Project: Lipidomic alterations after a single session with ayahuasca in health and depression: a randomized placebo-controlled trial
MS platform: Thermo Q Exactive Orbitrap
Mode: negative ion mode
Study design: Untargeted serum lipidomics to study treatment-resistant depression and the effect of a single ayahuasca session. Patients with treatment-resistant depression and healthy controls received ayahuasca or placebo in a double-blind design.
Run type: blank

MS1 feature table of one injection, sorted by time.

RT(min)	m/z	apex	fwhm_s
10.45	209.0043	3.1e5	41
10.45	235.9536	3.1e5	34
10.45	334.9384	3.0e5	14
10.45	172.1424	2.6e5	18
10.45	113.0609	2.4e5	6
10.46	561.4523	3.6e5	5
10.46	381.3374	3.2e5	23
10.46	440.9493	2.5e5	4
10.46	201.0769	2.4e5	5
10.46	605.4639	1.9e5	8
10.46	693.2465	1.8e5	7
10.48	328.9589	3.3e5	38
10.48	556.8567	3.2e5	21
10.48	592.9209	3.1e5	25
10.48	472.9169	3.0e5	56
10.48	431.2285	2.8e5	13
10.48	500.9162	2.8e5	12
10.48	744.2956	2.7e5	11
10.48	819.3122	2.7e5	19
10.48	689.3086	2.6e5	26
10.48	572.8233	2.4e5	7
10.48	568.9472	2.0e5	5
10.48	151.0399	1.9e5	4
10.48	677.2897	1.7e5	6
10.49	294.8884	3.9e5	34
10.49	203.9907	3.4e5	48
10.49	435.8610	3.3e5	17
10.49	547.2614	2.9e5	14
10.49	338.9135	2.8e5	13
10.49	254.9065	2.7e5	31
10.49	199.0976	2.5e5	47
10.49	276.9313	2.4e5	5
10.49	418.9547	2.4e5	40
10.49	140.9721	2.2e5	31
10.49	331.1761	2.0e5	5
10.50	869.6104	4.1e5	35
10.50	459.3276	3.2e5	13
10.50	396.8763	3.2e5	43
10.50	711.3428	3.2e5	16
10.50	494.8279	2.1e5	15
10.50	537.6779	1.8e5	11
10.51	375.2936	3.8e5	24
10.51	621.2072	3.7e5	16
10.51	437.0257	3.5e5	17
10.52	375.8942	3.9e5	45
10.52	619.3498	3.0e5	7
10.52	390.8428	2.7e5	8
10.52	150.0018	2.1e5	7
10.52	252.9785	2.0e5	11
10.53	733.5660	3.2e5	25
10.53	372.9393	2.4e5	3
10.53	651.2466	1.8e5	8
10.55	550.8398	4.0e5	34
10.55	417.3226	3.6e5	28
10.55	268.9015	2.6e5	29
10.55	874.3025	1.9e5	6
10.56	407.2826	3.3e5	15
10.56	801.3008	2.6e5	8
10.56	415.8872	2.6e5	21
10.56	376.8915	2.6e5	6
10.56	373.0104	2.4e5	26
10.56	751.3058	2.4e5	8
10.57	670.5741	4.1e5	29
10.57	661.5258	3.5e5	17
10.57	156.9441	3.4e5	39
10.57	304.9643	3.3e5	18
10.57	328.8847	3.1e5	34
10.57	360.0167	2.8e5	33
10.57	364.8888	2.5e5	5
10.57	650.7997	2.5e5	9
10.57	465.3520	2.4e5	6
10.57	300.9121	2.4e5	32
10.57	465.5742	2.0e5	16
10.58	667.3158	3.8e5	14
10.58	355.0106	3.8e5	54
10.58	769.3671	3.2e5	18
10.58	316.9244	2.8e5	33
10.58	332.8839	2.6e5	6
10.58	487.2901	2.5e5	4
10.58	361.1872	2.5e5	6
10.58	490.8191	2.4e5	4
10.58	469.3111	2.2e5	26
10.59	284.0303	3.9e5	53
10.59	196.9943	3.9e5	49
10.59	350.8501	3.4e5	42
10.59	447.3336	2.7e5	13
10.59	727.2820	2.6e5	11
10.59	690.5608	2.5e5	10
10.59	369.3011	2.5e5	6
10.59	637.3051	1.8e5	4
10.61	632.8434	2.6e5	10
10.62	336.9519	3.5e5	46
10.62	557.2998	2.7e5	14
10.62	224.0233	2.4e5	10
10.62	203.9999	2.3e5	14
10.63	396.9828	3.9e5	53
10.63	445.2575	3.6e5	44
10.63	724.2874	3.5e5	23
10.63	314.8735	3.0e5	17
10.63	597.2172	2.7e5	24
